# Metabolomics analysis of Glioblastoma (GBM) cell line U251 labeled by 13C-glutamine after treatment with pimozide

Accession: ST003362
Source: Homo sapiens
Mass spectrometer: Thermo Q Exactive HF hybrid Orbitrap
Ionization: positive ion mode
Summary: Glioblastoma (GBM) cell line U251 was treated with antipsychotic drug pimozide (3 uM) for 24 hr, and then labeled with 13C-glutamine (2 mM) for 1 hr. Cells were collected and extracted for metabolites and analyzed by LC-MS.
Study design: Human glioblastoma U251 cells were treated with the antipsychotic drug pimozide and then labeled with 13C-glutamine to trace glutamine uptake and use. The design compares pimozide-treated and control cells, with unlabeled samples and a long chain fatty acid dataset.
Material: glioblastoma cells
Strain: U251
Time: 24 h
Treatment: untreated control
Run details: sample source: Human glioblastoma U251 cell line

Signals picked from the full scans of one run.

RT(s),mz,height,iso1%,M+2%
349,488.247,6.9e5,24,-
349,500.247,5.6e5,-,-
349,428.225,3.1e5,-,-
349,502.263,3.0e5,-,-
349,174.077,2.2e5,-,-
349,602.317,1.9e5,-,-
349,540.279,1.8e5,-,-
349,620.325,1.7e5,-,-
349,197.092,1.5e5,-,-
350,454.240,2.1e5,-,-
350,560.304,1.6e5,-,-
350,94.065,1.8e5,-,-
350,438.210,1.6e5,-,-
350,237.087,4.4e5,-,-
350,223.053,3.2e5,-,-
350,181.108,2.8e5,-,-
350,229.154,1.7e5,-,-
350,473.257,1.6e5,-,-
351,209.092,1.1e6,10,-
351,361.125,1.9e5,-,-
351,403.194,2.0e5,17,-
351,283.115,1.7e5,-,-
351,338.217,1.5e5,-,-
351,359.167,1.5e5,-,-
351,139.050,2.2e5,-,-
352,329.156,3.5e5,17,-
352,385.183,1.7e5,-,-
352,349.117,2.3e5,-,-
352,285.130,2.4e5,-,-
352,162.058,1.6e5,-,-
352,271.115,3.6e5,-,-
352,287.088,2.0e5,-,-
352,269.136,2.0e5,-,-
354,351.184,4.8e5,-,-
354,178.086,4.0e5,-,-
354,233.095,2.1e5,-,-
354,396.221,1.6e5,-,-
354,540.301,3.3e5,-,-
354,378.211,1.5e5,-,-
354,221.092,4.5e5,-,-
354,522.289,2.0e5,23,-
354,426.233,1.8e5,-,-
354,508.311,1.5e5,-,-
355,130.065,5.9e5,-,-
355,154.083,5.2e5,-,-
355,494.295,3.2e5,-,-
355,510.289,2.3e5,-,-
355,528.301,4.7e5,-,-
355,602.336,2.3e5,-,-
355,80.948,1.6e5,-,-
355,526.321,1.6e5,-,-
355,176.065,3.5e5,-,-
355,467.265,2.2e5,-,-
355,267.058,2.0e5,-,-
355,87.093,1.6e5,-,-
355,410.237,2.4e5,-,-
356,144.102,4.9e5,-,-
356,192.069,4.1e5,-,-
356,319.222,1.5e5,-,-
356,130.086,3.4e5,-,-
356,454.264,8.1e5,-,-
356,394.242,3.9e5,-,-
356,408.221,2.0e5,-,-
356,598.341,1.7e5,-,-
356,466.264,6.5e5,-,-
356,438.268,6.0e5,-,-
356,468.279,3.6e5,-,-
356,279.159,2.1e5,-,-
356,484.274,1.9e5,-,-
356,121.101,1.8e5,-,-
356,614.333,1.6e5,-,-
356,512.306,4.2e5,-,-
356,199.063,2.4e5,-,-
356,448.253,2.4e5,-,-
356,542.316,2.1e5,-,-
356,422.237,1.9e5,-,-
356,398.237,1.6e5,-,-
356,524.306,3.3e5,32,-
356,480.279,2.3e5,-,-
356,568.331,2.2e5,21,-
356,586.341,2.2e5,38,-
356,776.915,1.8e5,-,-
356,478.263,1.8e5,-,-
356,414.232,1.6e5,-,-
356,506.295,1.5e5,-,-
356,412.253,1.5e5,-,-
357,406.242,3.3e5,-,-
357,424.252,1.5e5,-,-
357,529.302,1.5e5,-,-
357,452.283,2.0e5,-,-
357,348.200,1.7e5,-,-
357,215.138,4.3e5,14,-
357,455.265,2.1e5,-,-
357,776.412,1.7e5,42,-
357,354.211,1.6e5,-,-
357,364.232,1.5e5,-,-
358,169.069,1.7e5,-,-
358,285.130,1.6e5,-,-
358,271.115,2.7e5,-,-
359,329.156,2.5e5,12,-
